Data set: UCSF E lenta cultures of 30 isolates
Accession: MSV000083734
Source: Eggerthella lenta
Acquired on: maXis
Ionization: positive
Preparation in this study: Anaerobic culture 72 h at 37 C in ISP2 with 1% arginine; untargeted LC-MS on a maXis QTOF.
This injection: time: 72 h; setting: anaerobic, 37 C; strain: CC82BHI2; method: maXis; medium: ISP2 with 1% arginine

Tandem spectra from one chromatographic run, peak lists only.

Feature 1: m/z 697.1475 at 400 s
(135.1163 2)
(137.0602 3)
(137.1005 2)
(175.1327 4)
(193.0845 3)
(209.0780 2)
(211.0955 2)
(223.0648 2)
(246.9587 2)
(271.1590 2)
(298.9184 2)
(312.0598 2)
(361.0435 4)
(367.2250 2)
(379.1730 3)
(385.1876 2)
(475.9966 2)
(477.0004 5)
(490.1091 2)
(565.0655 3)
(695.4285 3)
(697.1476 100)

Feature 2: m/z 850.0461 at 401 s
(99.0433 5)
(164.9585 6)
(175.9943 6)
(195.1040 7)
(209.1188 8)
(245.9413 10)
(247.9345 7)
(271.1154 6)
(299.2560 14)
(314.1306 5)
(335.2547 5)
(339.9449 5)
(376.7053 5)
(437.1833 5)
(451.9502 7)
(543.9608 7)
(675.9940 13)
(808.0006 100)
(809.0022 20)
(810.0308 9)
(847.4073 8)
(850.0458 16)

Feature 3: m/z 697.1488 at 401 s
(85.0693 4)
(97.0643 4)
(123.0365 5)
(137.0587 10)
(147.1230 4)
(181.0895 11)
(197.0780 12)
(205.1194 4)
(255.1170 9)
(285.1349 6)
(292.9651 4)
(295.1264 4)
(301.0565 7)
(337.1618 5)
(338.1275 5)
(375.1620 4)
(397.2559 5)
(579.5421 4)
(695.1084 6)
(695.3525 8)
(695.4921 4)
(697.1425 100)

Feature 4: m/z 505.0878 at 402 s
(91.0578 32)
(123.0432 10)
(147.0682 12)
(149.0458 16)
(150.0448 8)
(167.0545 14)
(191.0015 7)
(296.9179 8)
(326.9650 13)
(344.9790 8)
(384.9544 15)
(385.9587 10)
(400.9876 31)
(401.9852 23)
(402.9684 35)
(404.9673 7)
(418.9968 100)
(419.9929 45)
(420.9918 21)
(489.0570 15)
(490.0513 14)
(503.2747 8)

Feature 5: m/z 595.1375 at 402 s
(109.0664 10)
(147.0645 10)
(149.0438 10)
(191.0046 21)
(207.0325 75)
(209.0176 19)
(223.0682 43)
(225.0440 86)
(226.0443 18)
(248.9921 16)
(265.0220 12)
(266.9996 23)
(281.0514 52)
(282.0536 32)
(283.0304 17)
(285.0135 20)
(297.0808 33)
(299.0626 100)
(300.0646 25)
(301.0627 14)
(355.0692 53)
(356.0739 22)

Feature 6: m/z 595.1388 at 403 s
(191.0043 21)
(207.0323 44)
(208.0317 10)
(209.0113 10)
(223.0641 67)
(224.0660 16)
(225.0437 51)
(226.0468 10)
(227.0230 11)
(265.0213 17)
(266.9997 17)
(281.0524 41)
(282.0500 10)
(283.0267 11)
(285.0079 15)
(297.0835 32)
(299.0630 100)
(300.0630 31)
(355.0712 73)
(356.0711 21)
(357.0711 13)
(489.0516 15)

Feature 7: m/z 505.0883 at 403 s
(83.0509 12)
(91.0583 22)
(99.0441 10)
(123.0442 13)
(137.0977 10)
(147.0643 19)
(149.0445 40)
(296.9242 14)
(344.9781 12)
(359.0261 18)
(360.0308 13)
(384.9590 20)
(400.9911 50)
(401.9854 18)
(402.9630 33)
(403.9665 15)
(404.9633 13)
(408.1049 10)
(419.0012 100)
(419.9966 30)
(420.9902 23)
(489.0534 11)

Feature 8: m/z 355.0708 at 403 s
(91.0592 32)
(95.0141 13)
(97.0705 10)
(99.0682 10)
(123.0397 17)
(137.0535 10)
(165.1145 10)
(165.9913 12)
(196.0795 10)
(197.1706 10)
(209.0782 20)
(214.9868 15)
(240.9469 15)
(250.9705 16)
(267.0031 38)
(268.9863 14)
(269.9827 10)
(285.0150 83)
(288.0086 10)
(331.3008 19)
(353.2242 15)
(355.0724 100)

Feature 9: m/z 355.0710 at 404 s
(91.0572 42)
(92.0566 8)
(101.0450 7)
(113.0600 9)
(121.0666 7)
(123.0398 8)
(125.0218 10)
(131.0905 10)
(135.1137 8)
(139.0777 7)
(196.9765 7)
(250.9682 15)
(266.9990 30)
(268.0006 10)
(268.9816 10)
(269.9811 12)
(285.0117 75)
(286.0087 19)
(287.0071 17)
(303.0317 9)
(331.3007 11)
(355.0731 100)

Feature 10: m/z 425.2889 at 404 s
(97.0646 6)
(113.0645 9)
(122.0631 5)
(123.0428 16)
(128.1042 5)
(193.0879 10)
(223.0984 7)
(227.0918 5)
(235.1320 5)
(237.1151 18)
(253.1476 7)
(274.1060 5)
(329.1122 5)
(339.1410 5)
(347.3122 6)
(363.1768 6)
(367.2238 7)
(391.2808 5)
(423.1986 10)
(423.2365 7)
(423.3179 8)
(425.2895 100)

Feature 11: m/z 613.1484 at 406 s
(147.0691 15)
(191.0020 14)
(207.0330 23)
(223.0661 65)
(224.0666 17)
(225.0453 51)
(226.0438 21)
(266.9998 34)
(268.9797 17)
(281.0523 14)
(285.0099 46)
(299.0648 22)
(355.0716 100)
(356.0716 38)
(357.0709 19)
(371.1058 17)
(373.0839 40)
(418.9914 13)
(429.0887 66)
(430.0916 28)
(431.0887 19)
(489.0582 13)

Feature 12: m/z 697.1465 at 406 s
(86.0999 3)
(115.0755 3)
(117.0990 4)
(123.0431 6)
(137.0907 3)
(145.0532 4)
(171.0753 3)
(175.0302 3)
(176.0018 3)
(226.0372 3)
(239.0914 3)
(307.1502 4)
(311.1454 4)
(340.9072 3)
(353.1594 3)
(357.0860 3)
(363.1722 3)
(389.4506 4)
(533.2815 3)
(567.2592 4)
(653.3602 3)
(697.1481 100)

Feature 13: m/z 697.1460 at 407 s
(123.0411 8)
(123.0790 3)
(147.0639 2)
(151.0721 3)
(151.1010 3)
(155.1094 2)
(207.0298 4)
(223.0682 3)
(225.0426 6)
(237.1115 7)
(249.1143 4)
(263.1586 3)
(268.9914 3)
(325.9888 2)
(336.2585 2)
(404.3400 4)
(409.2773 3)
(476.9983 5)
(478.0115 5)
(695.1021 3)
(695.3624 3)
(697.1463 100)

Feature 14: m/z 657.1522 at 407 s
(147.0630 37)
(149.0502 47)
(167.0566 46)
(209.0086 31)
(221.0846 27)
(225.0405 64)
(226.0477 24)
(239.0989 34)
(251.1338 26)
(266.9998 40)
(267.0189 29)
(281.0522 58)
(283.0358 33)
(297.0861 26)
(299.0620 100)
(341.0273 23)
(355.0786 24)
(400.9817 45)
(419.9943 27)
(475.0039 45)
(476.0071 56)
(477.0032 57)

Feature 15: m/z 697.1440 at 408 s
(97.0654 8)
(99.0833 9)
(113.0607 13)
(123.0424 18)
(148.0730 10)
(172.9486 8)
(181.0844 12)
(193.0917 14)
(213.8485 7)
(235.1298 13)
(249.1091 8)
(266.0887 8)
(285.1259 9)
(299.1635 7)
(323.1462 10)
(351.1809 11)
(411.2441 7)
(423.2609 12)
(602.0201 9)
(695.1135 10)
(695.3619 8)
(697.1456 100)

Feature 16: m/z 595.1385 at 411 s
(149.0629 13)
(191.0043 28)
(207.0359 45)
(208.0357 21)
(209.0125 26)
(223.0638 100)
(225.0418 98)
(226.0422 34)
(227.0247 15)
(248.9900 14)
(266.9994 21)
(281.0510 22)
(297.0815 17)
(299.0630 72)
(300.0671 30)
(326.9713 13)
(355.0705 48)
(356.0724 22)
(400.9911 16)
(402.9656 11)
(418.9976 20)
(489.0578 32)

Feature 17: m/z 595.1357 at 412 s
(149.0504 15)
(149.0954 10)
(187.0611 10)
(190.9998 13)
(207.0351 18)
(209.0133 18)
(223.0642 78)
(225.0450 100)
(226.0418 14)
(227.0314 10)
(241.0275 10)
(251.1342 13)
(281.0491 16)
(283.0372 17)
(297.0748 18)
(299.0624 18)
(300.0652 20)
(352.1832 13)
(355.0650 36)
(356.0668 22)
(357.0781 18)
(474.9982 16)

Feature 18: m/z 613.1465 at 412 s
(147.0681 25)
(207.0323 44)
(223.0641 45)
(224.0655 24)
(225.0447 100)
(226.0456 16)
(267.0036 15)
(268.0020 13)
(281.0483 13)
(299.0627 46)
(341.0217 22)
(343.0101 18)
(355.0688 28)
(357.0601 16)
(359.0287 13)
(400.9943 19)
(429.0887 93)
(430.0886 36)
(431.0886 34)
(447.0930 13)
(489.0558 33)
(610.3581 15)

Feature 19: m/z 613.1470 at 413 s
(147.0686 17)
(149.0440 46)
(167.0570 20)
(207.0348 52)
(223.0638 75)
(225.0434 100)
(226.0401 21)
(266.9967 14)
(268.0011 14)
(268.9774 16)
(281.0573 42)
(283.0319 15)
(285.0119 36)
(297.0916 13)
(299.0593 55)
(326.9696 13)
(355.0709 26)
(359.0260 34)
(429.0907 82)
(430.0894 37)
(431.0928 28)
(489.0540 32)

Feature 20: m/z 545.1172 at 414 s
(95.0148 4)
(121.1055 5)
(137.0612 4)
(137.0960 6)
(191.9940 4)
(195.0999 5)
(197.0782 4)
(209.0361 7)
(219.0132 4)
(223.0886 5)
(313.1558 5)
(328.0192 4)
(345.1480 5)
(355.0672 7)
(356.0713 7)
(357.0807 4)
(357.1488 4)
(485.1091 4)
(486.1253 7)
(502.0863 4)
(542.3539 5)
(545.1190 100)

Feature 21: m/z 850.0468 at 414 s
(83.0481 7)
(113.0625 9)
(155.0706 12)
(197.0847 10)
(209.0779 12)
(216.9537 7)
(223.0889 12)
(227.9310 21)
(232.9717 8)
(245.9383 10)
(248.9179 12)
(297.9301 9)
(299.2593 9)
(319.9423 14)
(344.9356 8)
(439.2355 7)
(471.9713 9)
(523.9575 11)
(675.9922 9)
(808.0028 100)
(809.0005 16)
(850.0427 9)

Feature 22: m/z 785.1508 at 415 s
(137.0617 7)
(139.0871 5)
(142.9760 7)
(167.1182 6)
(181.0136 7)
(207.0967 8)
(223.0864 10)
(249.1155 6)
(267.0440 6)
(267.9953 6)
(307.1656 6)
(327.1690 7)
(399.2025 7)
(403.1996 8)
(405.3344 7)
(413.0981 6)
(415.1952 6)
(439.2032 5)
(447.2203 7)
(471.2207 5)
(637.4861 6)
(785.1460 100)

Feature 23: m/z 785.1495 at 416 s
(80.0252 7)
(123.0440 13)
(137.0582 7)
(139.0755 7)
(140.0672 7)
(155.0786 9)
(156.0935 7)
(164.0740 7)
(185.0350 7)
(221.1491 7)
(237.1035 7)
(253.1149 7)
(295.1183 7)
(323.1508 8)
(361.1522 8)
(409.2064 7)
(411.0768 7)
(411.1926 7)
(475.2326 7)
(593.2962 8)
(783.4136 8)
(785.1500 100)

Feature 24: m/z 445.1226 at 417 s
(91.0521 22)
(123.0413 62)
(151.1145 27)
(167.0564 18)
(181.1080 18)
(192.0050 17)
(197.0834 18)
(207.0338 16)
(211.0969 19)
(213.1379 15)
(225.0428 34)
(251.1165 16)
(281.1215 14)
(316.1318 16)
(324.9884 32)
(341.0194 25)
(359.0287 100)
(360.0229 32)
(361.0289 19)
(443.1707 20)
(443.2268 65)
(443.2956 16)

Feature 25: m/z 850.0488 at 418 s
(123.0393 5)
(123.0836 6)
(154.9977 5)
(175.9956 9)
(185.9474 5)
(198.0797 7)
(227.9263 6)
(245.9441 7)
(255.1312 5)
(299.2596 14)
(299.9288 5)
(315.1401 5)
(339.9428 7)
(410.0067 6)
(455.1814 5)
(563.9693 10)
(675.9736 7)
(787.9981 8)
(808.0017 100)
(809.0084 12)
(809.0685 5)
(850.0459 11)

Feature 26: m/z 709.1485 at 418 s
(123.0409 4)
(179.0654 6)
(182.9242 3)
(191.0030 4)
(209.0853 3)
(211.0958 3)
(223.0638 6)
(223.0974 5)
(225.0708 4)
(226.0458 10)
(227.0548 6)
(299.0543 4)
(300.0636 7)
(325.1637 4)
(330.9757 3)
(355.0654 5)
(358.0727 4)
(403.1981 4)
(405.2982 4)
(706.2173 3)
(706.4716 4)
(709.1487 100)

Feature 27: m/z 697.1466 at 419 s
(113.0599 3)
(123.0436 7)
(137.0574 6)
(153.0534 4)
(166.1069 3)
(197.0825 8)
(209.0766 4)
(223.0970 4)
(225.0642 5)
(253.1427 6)
(261.1057 3)
(293.1524 5)
(295.1152 4)
(325.1529 3)
(333.1848 4)
(365.1636 3)
(367.1729 4)
(381.1515 3)
(385.1896 6)
(399.1703 3)
(695.5272 4)
(697.1442 100)

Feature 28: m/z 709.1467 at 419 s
(111.0795 10)
(123.0451 19)
(135.0358 10)
(135.0790 12)
(179.0640 15)
(209.0835 15)
(211.0975 10)
(221.1149 14)
(225.0415 15)
(227.0474 10)
(234.0833 12)
(248.0986 11)
(283.0487 10)
(295.1597 15)
(337.0981 11)
(371.1620 11)
(403.2040 11)
(455.2334 11)
(705.4819 11)
(706.4857 15)
(707.4608 16)
(709.1479 100)

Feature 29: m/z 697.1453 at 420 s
(101.0598 14)
(111.0786 13)
(123.0410 18)
(123.0811 14)
(146.9123 13)
(149.1369 11)
(173.0588 10)
(213.1087 11)
(235.1324 12)
(239.1228 10)
(283.0268 11)
(309.1269 14)
(311.3116 11)
(353.1613 12)
(391.2393 11)
(397.1792 13)
(415.2154 16)
(439.1900 17)
(693.3669 11)
(695.0991 32)
(695.3839 16)
(697.1440 100)

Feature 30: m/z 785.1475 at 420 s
(123.0441 11)
(147.0677 9)
(181.0770 5)
(183.0356 6)
(222.9852 6)
(251.1285 8)
(285.0318 6)
(309.1469 6)
(310.1423 5)
(313.1229 6)
(321.1322 6)
(327.0846 6)
(346.1656 6)
(353.1660 6)
(356.0764 5)
(357.0651 8)
(379.2083 5)
(402.9693 8)
(422.3051 6)
(447.0790 6)
(666.4461 7)
(785.1470 100)

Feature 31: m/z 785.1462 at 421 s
(80.0229 6)
(80.9471 5)
(84.9903 6)
(123.0404 18)
(144.0211 6)
(170.0554 6)
(179.0753 6)
(184.0785 6)
(197.1134 6)
(209.0774 6)
(255.1002 7)
(282.1230 7)
(284.1196 6)
(315.1148 6)
(355.0616 7)
(385.1835 8)
(391.3035 6)
(411.1694 7)
(481.2457 7)
(489.1368 6)
(501.2350 7)
(785.1432 100)

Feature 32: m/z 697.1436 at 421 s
(99.0471 7)
(116.9860 6)
(123.0410 9)
(123.0859 6)
(124.0459 5)
(131.0836 6)
(143.1067 5)
(172.0750 5)
(192.0035 10)
(216.1414 6)
(249.1454 5)
(267.9986 6)
(282.0658 5)
(307.1565 9)
(335.2290 12)
(366.2126 8)
(369.1926 11)
(381.2005 9)
(400.9742 5)
(407.3203 6)
(695.3182 5)
(697.1454 100)

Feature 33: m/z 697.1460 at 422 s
(87.0722 4)
(101.0605 4)
(135.0812 5)
(138.0733 4)
(149.0947 4)
(222.1470 5)
(235.1319 9)
(237.1060 8)
(293.0715 5)
(344.1395 4)
(367.1685 4)
(368.2183 4)
(476.2574 4)
(559.1321 5)
(573.2985 4)
(632.3660 4)
(678.4338 4)
(693.9928 4)
(694.9890 4)
(695.1216 4)
(695.3619 5)
(697.1437 100)

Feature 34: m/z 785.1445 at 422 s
(98.0772 6)
(123.0473 7)
(138.0670 4)
(175.0694 5)
(181.0839 7)
(190.9997 7)
(209.0853 7)
(235.0788 4)
(248.1464 5)
(277.1422 5)
(278.1162 5)
(301.1222 4)
(309.1660 5)
(344.9924 6)
(397.2603 5)
(401.1093 5)
(403.9748 5)
(491.0693 5)
(509.2918 6)
(545.0864 5)
(655.5080 5)
(785.1469 100)

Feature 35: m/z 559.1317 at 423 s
(191.0017 2)
(207.0319 2)
(208.0350 1)
(209.0325 1)
(223.0644 3)
(224.0654 1)
(225.0490 2)
(226.0445 2)
(227.0414 3)
(250.9688 1)
(267.0019 1)
(268.9989 1)
(287.0085 1)
(299.0627 1)
(301.0611 1)
(355.0696 1)
(357.0702 5)
(371.1031 1)
(372.1011 1)
(373.1006 4)
(374.0963 1)
(559.1327 100)

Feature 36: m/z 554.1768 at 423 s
(191.0018 31)
(207.0339 63)
(208.0330 12)
(209.0118 18)
(223.0649 75)
(224.0651 14)
(225.0436 100)
(226.0434 20)
(227.0399 12)
(248.9889 13)
(250.9685 13)
(267.0003 31)
(268.9789 13)
(281.0523 31)
(285.0119 29)
(297.0836 12)
(299.0630 54)
(355.0716 70)
(356.0707 21)
(371.1027 53)
(372.1041 23)
(373.0981 15)

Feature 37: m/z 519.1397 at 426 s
(147.0661 21)
(149.0448 53)
(167.0570 34)
(207.0321 8)
(223.0668 12)
(225.0470 10)
(239.0982 14)
(240.0966 6)
(265.0216 17)
(281.0499 29)
(282.0551 9)
(283.0334 15)
(299.0633 100)
(300.0625 34)
(301.0630 20)
(326.9671 14)
(344.9788 19)
(345.9750 7)
(359.0294 15)
(415.0381 32)
(416.0404 12)
(417.0347 10)

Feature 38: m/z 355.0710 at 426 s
(89.0404 8)
(91.0581 30)
(101.0578 10)
(123.0424 12)
(131.0874 7)
(178.9635 8)
(209.0809 10)
(222.9315 10)
(253.1124 9)
(266.9977 35)
(268.9772 14)
(269.9827 10)
(279.1525 7)
(285.0085 49)
(286.0158 10)
(288.0093 9)
(303.0092 8)
(307.1148 7)
(313.2870 17)
(331.3032 20)
(332.3049 6)
(355.0720 100)

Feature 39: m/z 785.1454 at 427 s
(99.0408 11)
(109.1008 7)
(117.0711 8)
(125.0246 6)
(127.0152 7)
(177.0533 6)
(181.0863 8)
(188.9722 8)
(193.0841 14)
(194.0971 7)
(195.1022 7)
(285.1491 7)
(287.0835 6)
(297.1410 13)
(358.0624 7)
(393.1954 6)
(397.1784 8)
(409.2300 7)
(411.0962 8)
(498.2375 6)
(555.2592 6)
(785.1472 100)

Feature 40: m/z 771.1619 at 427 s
(111.0446 20)
(123.0412 38)
(123.0776 19)
(137.0641 25)
(146.0285 19)
(191.1068 20)
(196.0005 24)
(197.0822 28)
(237.1167 42)
(251.1345 21)
(253.1391 19)
(255.1247 19)
(311.1423 26)
(320.9824 20)
(373.1878 22)
(397.1872 22)
(424.2040 18)
(533.0323 19)
(714.9770 18)
(767.4391 20)
(769.3812 21)
(771.1586 100)

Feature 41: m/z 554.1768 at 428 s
(123.0419 18)
(191.0030 21)
(207.0321 24)
(209.0141 15)
(223.0645 100)
(224.0655 14)
(225.0422 63)
(248.9863 14)
(265.0185 14)
(266.9976 9)
(281.0510 23)
(285.0047 18)
(297.0891 23)
(299.0624 50)
(300.0626 12)
(355.0723 86)
(356.0693 35)
(357.0686 22)
(371.1028 86)
(372.1059 36)
(373.1008 19)
(551.2676 13)

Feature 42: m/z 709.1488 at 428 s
(97.0621 13)
(118.9456 10)
(139.0739 15)
(148.0532 11)
(181.0865 10)
(223.0900 9)
(223.9368 9)
(225.0441 13)
(252.1390 10)
(281.1465 9)
(283.0466 9)
(286.0044 13)
(307.2289 9)
(323.1694 11)
(328.1579 12)
(351.1791 14)
(356.0309 9)
(403.1784 11)
(531.2840 11)
(671.5068 10)
(707.3441 9)
(709.1535 100)

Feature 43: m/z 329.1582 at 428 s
(95.0470 38)
(96.0878 32)
(109.0663 23)
(118.9597 21)
(123.0432 32)
(123.0789 24)
(125.0214 18)
(137.0612 54)
(163.1085 21)
(165.0521 20)
(181.0905 45)
(183.0642 24)
(192.1232 21)
(197.0729 27)
(198.0789 18)
(207.1262 18)
(211.0917 17)
(231.0934 22)
(255.1169 37)
(256.1204 25)
(327.1860 20)
(329.1590 100)

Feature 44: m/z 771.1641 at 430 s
(95.0849 6)
(109.1043 4)
(121.0635 6)
(123.0428 10)
(137.0696 4)
(151.0378 5)
(177.0918 4)
(185.0133 4)
(207.0971 7)
(208.0360 5)
(225.0437 6)
(237.1135 5)
(263.1209 4)
(267.1236 9)
(283.1112 5)
(328.9601 5)
(346.1705 5)
(359.0301 5)
(400.1956 4)
(455.1945 4)
(455.2340 5)
(771.1614 100)

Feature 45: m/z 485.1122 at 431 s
(97.1034 7)
(123.0440 9)
(127.0723 6)
(133.1005 5)
(142.9421 11)
(144.9729 5)
(197.0785 6)
(198.0807 5)
(203.0240 5)
(205.0873 11)
(209.0112 6)
(209.0797 6)
(237.1139 5)
(239.0849 6)
(239.9297 5)
(255.0550 5)
(263.1195 5)
(277.1889 5)
(294.1428 6)
(353.1568 7)
(483.2422 32)
(485.1180 100)

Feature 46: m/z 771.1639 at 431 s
(95.0870 8)
(113.0610 8)
(123.0406 17)
(179.0677 9)
(197.0805 19)
(211.0960 17)
(221.1512 9)
(223.1294 9)
(251.1240 12)
(264.9138 12)
(275.2648 10)
(359.1623 8)
(360.0460 9)
(367.1341 9)
(399.1970 12)
(419.9928 8)
(435.1836 8)
(479.3854 8)
(482.2994 10)
(484.2343 8)
(769.3939 9)
(771.1628 100)

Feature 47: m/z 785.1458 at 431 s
(123.0443 28)
(139.0057 9)
(151.0576 8)
(153.0993 7)
(171.0342 6)
(184.0621 7)
(197.0820 16)
(231.0099 8)
(255.1197 9)
(280.9012 6)
(325.9560 9)
(341.1693 7)
(347.1993 8)
(347.2459 7)
(360.0284 7)
(455.2239 7)
(460.2222 6)
(490.3468 8)
(581.0635 7)
(613.2086 6)
(783.5087 7)
(785.1470 100)

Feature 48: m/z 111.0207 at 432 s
(77.9985 2)
(78.9993 49)
(79.9970 13)
(80.9966 3)
(83.9976 13)
(84.9987 2)
(86.9826 3)
(87.0054 9)
(88.0043 83)
(89.0019 23)
(91.0083 2)
(92.0026 3)
(96.0121 4)
(97.0101 100)
(98.0071 22)
(99.0137 2)
(100.0117 16)
(100.9450 2)
(101.0090 4)
(106.0153 29)
(109.0200 10)
(111.0189 3)

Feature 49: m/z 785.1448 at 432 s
(97.0688 11)
(136.0508 12)
(151.1536 11)
(155.0674 24)
(181.0818 16)
(197.0801 19)
(221.1131 11)
(239.1196 15)
(270.0602 13)
(271.1628 15)
(282.1477 11)
(311.1364 12)
(325.0671 13)
(368.2057 15)
(372.1052 12)
(403.1957 14)
(419.3193 12)
(479.3579 12)
(781.3759 12)
(781.4146 12)
(782.3733 13)
(785.1442 100)

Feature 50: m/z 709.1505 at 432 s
(108.0539 4)
(148.0883 4)
(165.1282 5)
(179.1011 6)
(183.0612 5)
(197.0802 5)
(205.1147 5)
(208.0347 7)
(223.0754 5)
(226.0457 8)
(249.1052 4)
(251.0895 7)
(251.1165 5)
(254.9781 5)
(329.1631 13)
(343.1837 5)
(369.1816 5)
(388.2119 5)
(503.2972 5)
(705.4684 5)
(707.3593 6)
(709.1507 100)

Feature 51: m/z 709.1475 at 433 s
(75.0435 4)
(137.0568 4)
(181.0812 5)
(183.0909 3)
(195.1007 5)
(197.0822 5)
(223.0670 3)
(225.0482 6)
(226.0468 3)
(271.1140 4)
(271.1523 3)
(299.0670 4)
(323.1455 3)
(326.1711 3)
(355.0811 4)
(357.0694 5)
(359.0802 3)
(361.2094 3)
(373.0990 7)
(705.4727 3)
(707.4613 3)
(709.1484 100)

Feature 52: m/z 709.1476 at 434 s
(123.0424 3)
(207.0305 2)
(208.0390 2)
(248.9883 2)
(268.9790 2)
(279.1601 3)
(281.0518 3)
(283.0309 2)
(300.0585 2)
(345.1480 2)
(349.2060 2)
(351.1868 3)
(355.0631 4)
(357.0719 2)
(371.0939 2)
(373.0903 2)
(379.1744 2)
(423.2434 2)
(429.0898 2)
(705.4926 2)
(707.4576 3)
(709.1487 100)

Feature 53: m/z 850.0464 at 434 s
(123.0439 13)
(153.0544 8)
(209.0807 11)
(228.9084 17)
(236.9635 14)
(238.9524 8)
(245.9329 10)
(246.9218 11)
(248.9214 9)
(299.2606 17)
(344.1765 8)
(397.2469 9)
(402.1946 8)
(435.2300 9)
(461.2404 9)
(481.2644 8)
(543.9843 9)
(583.9844 11)
(675.9871 23)
(808.0033 100)
(809.0139 32)
(850.0527 10)

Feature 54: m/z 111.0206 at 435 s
(78.0012 2)
(78.9992 26)
(79.9973 4)
(82.9963 4)
(83.9964 12)
(87.0056 9)
(88.0047 74)
(89.0030 14)
(90.0010 2)
(96.0081 2)
(97.0103 100)
(98.0077 27)
(98.9621 3)
(99.0148 2)
(100.0125 11)
(101.0104 3)
(106.0149 48)
(107.0126 5)
(109.0193 19)

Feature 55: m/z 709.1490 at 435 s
(95.0876 6)
(123.0401 14)
(157.0926 5)
(179.1096 7)
(232.9576 5)
(237.1095 9)
(251.0926 5)
(283.1195 6)
(299.0887 6)
(313.1622 6)
(330.1937 5)
(333.2130 6)
(385.1782 7)
(403.1920 7)
(433.2859 7)
(463.1727 6)
(498.2822 6)
(588.4382 6)
(623.3814 6)
(664.0784 7)
(707.3809 7)
(709.1449 100)

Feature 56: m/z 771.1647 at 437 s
(97.0637 4)
(137.0815 2)
(163.1129 2)
(179.0029 3)
(197.0807 3)
(211.1007 4)
(223.0634 3)
(267.1244 3)
(281.0503 3)
(295.1752 3)
(296.1769 2)
(301.0714 3)
(328.9698 3)
(358.0561 2)
(401.1822 2)
(413.1829 2)
(417.0444 2)
(417.0829 4)
(418.0856 3)
(551.0323 3)
(769.5237 2)
(771.1631 100)

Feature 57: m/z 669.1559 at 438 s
(191.0026 35)
(207.0360 49)
(209.0146 32)
(223.0642 28)
(225.0451 93)
(248.9881 25)
(267.0020 34)
(281.0538 69)
(283.0474 23)
(285.0163 19)
(297.0842 47)
(298.0854 18)
(299.0649 100)
(300.0621 35)
(301.0641 29)
(341.0203 22)
(355.0602 20)
(359.0302 18)
(430.0904 32)
(476.0167 21)
(489.0564 25)
(667.3713 21)

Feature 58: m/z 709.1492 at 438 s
(123.0426 2)
(137.0629 2)
(165.0522 2)
(195.1026 2)
(209.0807 2)
(283.0398 2)
(297.0782 2)
(299.0771 2)
(300.0646 2)
(329.1536 2)
(357.0725 2)
(359.0307 1)
(359.0565 2)
(365.1622 2)
(385.1746 2)
(399.2004 2)
(565.0695 1)
(705.5109 1)
(706.3428 2)
(707.3912 2)
(707.4840 2)
(709.1500 100)

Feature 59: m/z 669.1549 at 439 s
(149.0439 20)
(207.0317 37)
(223.0650 47)
(225.0451 64)
(266.9994 36)
(281.0527 22)
(282.0531 21)
(285.0165 19)
(293.1285 20)
(297.0791 36)
(298.0868 17)
(299.0600 46)
(300.0633 33)
(355.0744 100)
(356.0700 37)
(357.0709 33)
(359.0265 17)
(371.1012 31)
(373.0828 18)
(429.0934 34)
(563.0748 17)
(667.3664 24)

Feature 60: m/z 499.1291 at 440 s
(122.9757 2)
(123.0417 2)
(137.0580 4)
(138.0695 4)
(147.0668 4)
(181.0644 4)
(209.0837 3)
(211.0900 2)
(225.0448 2)
(225.0863 2)
(227.0448 3)
(237.0941 2)
(238.0747 3)
(239.0818 3)
(241.0604 2)
(277.1429 2)
(284.0596 2)
(311.1454 2)
(327.1516 4)
(431.0913 4)
(497.2760 4)
(499.1292 100)
